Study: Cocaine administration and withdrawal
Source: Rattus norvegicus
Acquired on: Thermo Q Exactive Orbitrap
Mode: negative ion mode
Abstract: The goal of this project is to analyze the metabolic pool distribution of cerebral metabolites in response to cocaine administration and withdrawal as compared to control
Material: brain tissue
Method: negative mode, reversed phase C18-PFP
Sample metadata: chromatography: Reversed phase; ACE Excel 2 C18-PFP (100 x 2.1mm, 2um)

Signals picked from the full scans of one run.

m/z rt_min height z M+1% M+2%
233.0 0.55 8.4e4 1 12 5
259.0 0.58 2.3e5 1 8 9
171.0 0.58 4.5e5 1 3 5
269.0 0.58 3.3e5 1 5 -
366.8 0.58 2.4e5 - - -
117.0 0.58 2.2e5 1 6 1
356.9 0.58 2.1e5 1 8 5
147.0 0.58 1.7e5 - - -
133.0 0.58 1.3e5 1 4 -
454.7 0.58 9.4e4 - - -
343.0 0.58 5.8e4 1 12 13
115.0 0.58 5.2e4 1 10 -
440.7 0.58 5.0e4 - - -
560.0 0.58 4.2e4 - - -
96.9 0.59 8.1e5 - - -
145.0 0.59 8.0e5 - - -
292.9 0.59 3.9e5 - - -
300.1 0.59 3.6e5 1 12 -
101.0 0.59 2.8e5 - - -
397.9 0.59 2.7e5 1 26 8
495.7 0.59 1.2e5 1 18 -
390.7 0.59 1.1e5 - - -
243.0 0.59 9.6e4 - - -
430.9 0.59 8.3e4 - - -
174.1 0.59 8.3e4 - - -
472.0 0.59 7.3e4 - - -
131.0 0.59 5.8e4 - - -
87.0 0.59 5.5e4 - - -
335.9 0.60 7.8e4 - - -
188.1 0.60 5.7e4 1 22 -
812.5 0.60 5.0e4 - - -
175.1 0.60 4.2e4 - - -
238.0 0.60 1.8e5 1 7 -
280.0 0.60 8.7e4 - - -
518.9 0.60 8.4e4 - - -
476.0 0.60 5.2e4 1 34 -
377.9 0.60 4.5e4 - - -
659.8 0.60 4.3e4 - - -
801.0 0.60 3.9e4 - - -
333.1 0.61 2.1e6 1 10 3
146.0 0.61 1.2e6 - - -
244.0 0.61 7.0e5 - - -
140.0 0.61 4.4e5 1 4 -
258.1 0.61 2.5e5 - - -
565.1 0.61 1.4e5 1 16 13
323.1 0.61 1.3e5 - - -
281.1 0.61 1.1e5 1 32 -
464.0 0.61 1.1e5 1 15 -
426.9 0.61 9.7e4 - - -
604.9 0.61 9.1e4 - - -
561.8 0.61 8.6e4 - - -
421.0 0.61 8.2e4 - - -
102.1 0.61 7.6e4 - - -
157.0 0.61 7.5e4 1 11 -
581.9 0.61 5.5e4 1 18 -
745.0 0.61 5.1e4 1 48 -
132.1 0.61 4.4e4 - - -
469.9 0.62 2.0e5 1 13 -
329.0 0.62 1.3e5 - - -
358.9 0.62 7.4e4 - - -
287.0 0.62 7.0e4 - - -
652.9 0.62 6.9e4 - - -
656.8 0.62 5.7e4 - - -
836.0 0.62 5.4e4 - - -
505.9 0.62 5.3e4 - - -
515.8 0.62 4.9e4 - - -
154.0 0.62 4.5e4 - - -
128.1 0.62 4.1e4 - - -
658.9 0.62 4.0e4 - - -
646.9 0.62 3.9e4 - - -
195.0 0.62 1.5e6 1 8 2
165.0 0.62 2.3e5 - - -
218.0 0.62 2.3e5 - - -
391.0 0.62 8.9e4 - - -
220.1 0.62 8.3e4 - - -
788.8 0.62 5.0e4 1 46 -
547.9 0.62 4.9e4 - - -
606.1 0.63 3.0e5 1 22 -
135.0 0.63 1.6e5 - - -
302.4 0.63 7.0e4 - - -
361.0 0.63 5.2e4 - - -
628.1 0.63 4.9e4 - - -
644.1 0.63 4.1e4 - - -
271.1 0.63 4.0e4 - - -
245.0 0.64 1.7e5 1 15 -
104.0 0.64 1.3e5 - - -
236.1 0.64 1.0e5 - - -
313.8 0.64 8.4e4 - - -
131.1 0.64 7.8e4 - - -
229.0 0.64 6.0e4 - - -
208.0 0.64 5.5e4 - - -
224.0 0.64 4.8e4 - - -
292.1 0.64 4.7e4 - - -
320.0 0.64 4.0e4 - - -
214.1 0.65 8.7e5 1 11 3
124.0 0.65 5.6e5 - - -
330.0 0.65 4.5e4 - - -
710.6 0.65 4.2e4 - - -
991.0 0.65 4.2e4 - - -
344.7 0.65 4.0e4 - - -
283.0 0.65 3.9e4 - - -
145.0 0.66 8.2e5 - - -
325.0 0.66 4.0e5 1 16 8
118.0 0.66 2.7e5 - - -
298.1 0.66 2.0e5 1 20 -
305.2 0.66 1.5e5 1 16 -
318.0 0.66 1.3e5 1 18 -
88.1 0.66 8.9e4 - - -
304.1 0.66 8.6e4 - - -
311.1 0.66 7.9e4 - - -
310.1 0.66 5.1e4 - - -
252.0 0.66 5.1e4 - - -
402.0 0.66 5.0e4 - - -
284.1 0.66 4.7e4 - - -
332.1 0.66 2.8e5 - - -
184.1 0.66 1.2e5 - - -
400.9 0.66 1.1e5 - - -
436.0 0.66 7.9e4 - - -
286.1 0.66 6.4e4 - - -
262.9 0.66 6.3e4 - - -
270.0 0.66 5.5e4 - - -
442.0 0.66 4.4e4 - - -
200.9 0.66 4.1e4 - - -
179.0 0.67 2.2e6 1 7 2
186.1 0.67 9.1e5 1 10 3
366.0 0.67 5.7e5 1 15 6
89.0 0.67 3.6e5 - - -
358.9 0.67 3.5e5 1 20 -
185.1 0.67 3.4e5 - - -
161.0 0.67 2.1e5 1 9 9
119.0 0.67 2.0e5 - - -
365.2 0.67 1.7e5 - - -
101.1 0.67 1.2e5 - - -
113.0 0.67 1.2e5 - - -
394.0 0.67 1.2e5 1 30 -
404.0 0.67 1.1e5 1 29 -
278.9 0.67 8.7e4 - - -
397.0 0.67 8.4e4 1 40 -
225.1 0.67 7.4e4 - - -
143.0 0.67 7.2e4 - - -
402.9 0.67 6.9e4 - - -
381.0 0.67 6.5e4 - - -
117.0 0.67 6.4e4 - - -
232.1 0.67 6.2e4 - - -
374.1 0.67 5.3e4 - - -
93.1 0.67 5.3e4 - - -
388.1 0.67 5.3e4 - - -
149.1 0.67 5.2e4 - - -
268.0 0.67 4.8e4 - - -
350.2 0.67 4.2e4 - - -
105.1 0.67 4.0e4 - - -
351.1 0.68 1.4e5 1 29 -
260.9 0.68 7.3e4 - - -
123.1 0.68 4.7e4 - - -
344.1 0.69 2.3e5 1 25 27
164.1 0.69 2.3e5 - - -
308.1 0.69 1.8e5 1 21 -
87.0 0.69 1.6e5 - - -
315.1 0.69 1.3e5 1 14 20
347.0 0.69 1.1e5 1 23 -
376.1 0.69 9.4e4 - - -
353.1 0.69 6.7e4 - - -
354.1 0.69 6.3e4 - - -
385.0 0.69 6.1e4 - - -
307.2 0.69 4.7e4 - - -
128.0 0.69 4.0e5 1 9 8
373.0 0.69 2.2e5 - - -
173.1 0.69 2.1e5 1 7 17
379.0 0.69 6.3e4 - - -
904.8 0.69 5.6e4 1 29 -
349.1 0.69 5.1e4 - - -
251.0 0.69 5.1e4 - - -
753.0 0.69 4.6e4 - - -
584.9 0.69 4.3e4 - - -
167.0 0.70 4.6e6 1 6 1
357.1 0.70 2.2e5 - - -
540.6 0.70 1.1e5 - - -
524.8 0.70 5.4e4 - - -
530.9 0.70 4.9e4 1 29 -
708.9 0.70 4.7e4 1 29 -
692.2 0.70 4.1e4 - - -
698.5 0.70 4.0e4 1 33 -
335.0 0.70 1.5e6 1 14 -
708.3 0.70 4.7e4 - - -
546.9 0.70 4.5e4 - - -
888.8 0.70 4.5e4 1 31 -
714.7 0.70 4.3e4 1 32 -
882.6 0.70 4.0e4 - - -
515.1 0.71 1.2e5 1 28 6
221.1 0.71 6.5e4 - - -
721.0 0.71 4.5e4 - - -
91.0 0.72 2.3e6 1 4 -
509.0 0.72 5.5e5 1 21 5
135.0 0.72 3.6e5 1 7 6
154.1 0.72 3.5e5 - - -
183.0 0.72 5.3e4 - - -
341.0 0.73 5.8e5 1 15 -
682.9 0.73 3.0e5 1 33 10
496.1 0.73 1.8e5 1 23 -
114.1 0.73 4.4e5 1 7 1
386.9 0.73 6.2e4 - - -
845.0 0.74 7.6e4 1 37 11
166.0 0.75 1.0e5 - - -
158.1 0.75 5.5e4 - - -
658.1 0.77 3.9e4 1 38 10
408.1 0.78 4.9e4 1 20 4
253.1 0.78 1.1e6 1 10 3
507.0 0.78 1.2e5 1 16 -
427.1 0.79 7.3e4 1 18 5
503.1 0.81 2.2e6 1 18 5
677.1 0.81 1.7e5 1 28 10
341.0 0.81 8.7e4 1 14 -
549.0 0.81 8.6e4 1 35 10
383.2 0.81 4.0e4 1 18 -
389.1 0.82 9.6e4 1 18 4
266.0 0.84 5.7e4 1 14 5
116.0 0.84 4.0e5 1 6 1
222.1 0.84 4.1e4 1 17 9
179.0 0.85 1.2e5 1 10 -
665.0 0.86 7.8e5 1 26 6
304.1 0.87 1.4e5 1 13 6
151.0 0.87 1.8e5 1 8 -
817.0 0.87 6.8e4 1 36 12
235.0 0.87 5.8e4 - - -
382.1 0.87 4.7e4 1 20 7
415.2 0.91 2.4e5 1 16 4
196.0 0.93 4.3e5 1 11 1
862.1 0.93 1.7e5 1 37 11
393.1 0.94 8.4e4 1 21 5
201.1 0.95 5.2e4 1 14 -
283.1 0.95 1.1e5 1 12 3
181.0 0.99 1.6e5 1 8 -
192.0 1.00 2.2e5 1 14 3
148.1 1.00 7.0e4 1 11 -
827.1 1.02 1.0e6 1 33 12
349.2 1.02 4.1e4 1 21 8
979.0 1.03 1.3e5 1 50 20
151.0 1.04 5.6e5 1 8 5
405.1 1.04 5.5e4 1 13 8
357.1 1.05 4.7e4 1 18 11
122.0 1.09 5.4e4 1 7 -
183.0 1.09 5.0e4 - - -
989.2 1.18 1.7e6 1 34 13
135.0 1.19 4.4e4 1 7 -
180.0 1.20 1.0e5 1 11 2
168.0 1.20 6.8e4 1 11 -
223.1 1.25 3.1e5 1 12 2
446.9 1.25 4.3e4 1 23 4
206.1 1.25 4.0e4 1 12 -
242.0 1.26 5.9e4 - - -
575.3 1.30 5.3e4 - - -
236.1 1.33 9.8e4 1 13 2
130.0 1.34 3.0e5 1 8 1
385.2 1.34 4.5e4 1 15 3
344.2 1.34 4.1e4 1 15 5
818.3 1.35 2.4e5 1 81 -
278.1 1.36 2.8e5 1 10 2
557.0 1.36 1.7e5 1 23 8
899.4 1.37 3.7e5 - - -
318.1 1.37 1.1e5 1 15 6
980.4 1.38 3.0e5 1 37 4
899.9 1.38 1.7e5 - - -
899.2 1.38 1.7e5 - - -
521.9 1.38 9.7e4 1 22 7
438.1 1.38 4.5e4 1 27 21
243.0 1.39 1.2e6 1 11 2
487.0 1.39 5.6e5 1 22 5
111.0 1.39 4.7e5 - - -
289.0 1.39 4.2e4 1 22 6
133.1 1.39 7.3e5 1 8 -
377.0 1.39 8.6e4 1 15 7
374.0 1.39 4.5e4 1 22 -
130.0 1.40 4.6e5 1 7 -
393.1 1.40 7.3e4 1 15 13
218.1 1.42 1.3e6 1 10 -
437.0 1.42 3.7e5 1 18 4
232.1 1.44 7.9e4 1 10 7
257.1 1.44 5.8e4 1 15 -
204.0 1.45 5.2e4 1 12 13
384.1 1.45 8.4e4 1 21 -
501.2 1.45 4.3e4 1 24 8
247.1 1.46 1.2e5 1 12 8
443.2 1.49 1.8e5 1 37 9
283.1 1.49 7.1e4 1 15 7
314.1 1.49 6.7e4 1 21 -
405.1 1.52 3.1e5 1 18 5
811.1 1.52 5.7e4 1 32 -
673.1 1.53 1.9e5 1 28 8
275.1 1.54 2.5e5 1 17 3
267.1 1.54 3.5e6 1 12 2
535.0 1.54 5.8e5 1 26 5
802.8 1.54 4.0e5 1 37 11
802.1 1.54 7.2e4 - - -
208.1 1.54 6.6e4 1 12 -
542.8 1.54 5.4e4 1 25 -
697.0 1.55 1.2e5 1 33 9
429.1 1.56 2.3e5 1 20 4
859.0 1.56 4.3e4 1 53 13
591.2 1.57 4.2e4 1 32 13
380.2 1.57 2.1e5 1 17 5
761.1 1.57 5.0e4 1 38 -
282.1 1.59 1.0e6 1 13 5
412.1 1.59 1.0e5 1 24 9
847.9 1.59 8.6e4 1 42 17
203.0 1.59 7.5e4 1 14 -
251.1 1.62 4.4e4 1 15 -
344.1 1.64 5.2e4 1 24 -
274.2 1.64 4.2e4 1 16 6
157.1 1.65 4.9e4 1 13 -
437.2 1.65 4.8e4 1 22 8
933.4 1.67 1.2e5 1 48 15
250.1 1.67 4.2e4 - - -
400.2 1.68 3.9e4 1 26 -
395.1 1.68 4.3e4 1 19 -
369.2 1.69 1.0e5 1 19 9
238.1 1.70 2.1e5 1 16 2
477.0 1.71 4.3e4 1 25 11
362.1 1.74 5.0e4 1 20 -
267.1 1.75 1.8e5 1 14 6
416.2 1.75 1.0e5 1 17 9
279.1 1.75 5.9e4 1 21 -
535.0 1.75 3.9e4 1 26 14
426.2 1.76 5.0e4 1 28 -
313.1 1.76 4.3e4 - - -
369.1 1.78 1.6e5 1 25 5
585.1 1.78 5.3e5 1 26 6
292.1 1.78 5.3e5 1 13 3
584.4 1.78 9.0e4 - - -
207.1 1.78 9.0e4 - - -
233.0 1.82 6.4e5 1 10 5
243.1 1.82 4.6e4 1 14 -
296.1 1.84 7.1e4 1 19 -
364.2 1.84 4.0e4 1 18 -
352.1 1.86 6.6e4 1 19 9
411.1 1.88 6.7e4 1 20 11
499.2 1.88 1.3e5 1 29 8
453.2 1.88 1.0e5 1 25 9
526.3 1.89 3.9e4 1 32 12
172.1 1.90 9.5e5 1 10 1
171.2 1.90 7.2e4 - - -
218.1 1.90 4.1e4 - - -
369.1 1.92 5.1e4 1 24 10
164.0 1.93 5.4e5 1 13 1
368.2 1.93 1.2e5 - - -
274.1 1.94 4.0e5 1 14 6
217.0 1.95 1.5e5 1 12 7
222.0 1.96 4.9e5 1 12 1
178.1 1.96 1.0e5 1 13 3
680.3 2.00 5.3e4 1 38 12
345.1 2.01 8.7e4 1 19 8
313.1 2.03 6.6e4 1 16 -
173.0 2.04 5.1e4 - - -
235.0 2.04 6.7e4 1 16 -
331.2 2.04 3.9e4 1 19 5
518.2 2.05 3.3e5 1 27 6
258.0 2.05 2.6e5 1 14 7
777.0 2.05 1.1e5 1 40 16
680.3 2.08 4.0e4 - - -
188.0 2.10 2.7e5 1 11 -
326.1 2.10 1.5e5 1 18 8
514.9 2.10 7.2e4 1 27 6
363.1 2.11 1.1e5 1 17 -
518.2 2.13 9.0e4 1 28 -
682.9 2.13 8.0e4 1 27 11
875.0 2.13 6.8e4 1 37 17
356.2 2.13 2.0e6 1 17 4
712.9 2.13 9.8e5 1 33 11
712.3 2.13 1.7e5 - - -
727.0 2.13 5.5e4 1 45 10
194.2 2.13 4.4e4 1 12 -
564.9 2.14 6.0e5 1 26 9
564.1 2.14 2.3e5 - - -
722.0 2.14 1.3e5 1 49 -
208.1 2.15 2.8e6 1 14 2
417.1 2.15 6.5e5 1 31 7
207.3 2.15 3.9e5 - - -
416.3 2.15 2.7e5 - - -
574.0 2.15 2.1e5 1 33 10
721.8 2.15 1.6e5 1 41 -
395.2 2.15 5.4e4 - - -
439.3 2.15 5.4e4 1 31 -
648.5 2.15 4.4e4 - - -
365.1 2.16 5.3e5 1 17 4
573.3 2.16 7.6e4 - - -
412.1 2.16 3.1e5 1 25 8
568.8 2.16 1.1e5 1 29 -
411.3 2.16 7.2e4 - - -
549.2 2.16 4.1e4 1 44 -
203.1 2.17 2.7e6 1 13 1
407.0 2.17 8.7e5 1 23 4
544.1 2.17 2.9e5 1 23 7
272.1 2.17 1.4e5 1 13 7
429.2 2.17 9.2e4 1 27 6
633.3 2.17 8.3e4 1 54 -
427.2 2.17 6.0e4 1 36 -
839.1 2.17 5.7e4 1 48 8
350.2 2.18 4.8e4 1 21 -
222.1 2.19 5.5e4 1 16 -
258.1 2.20 4.0e4 1 16 -
356.2 2.22 1.8e5 1 18 -
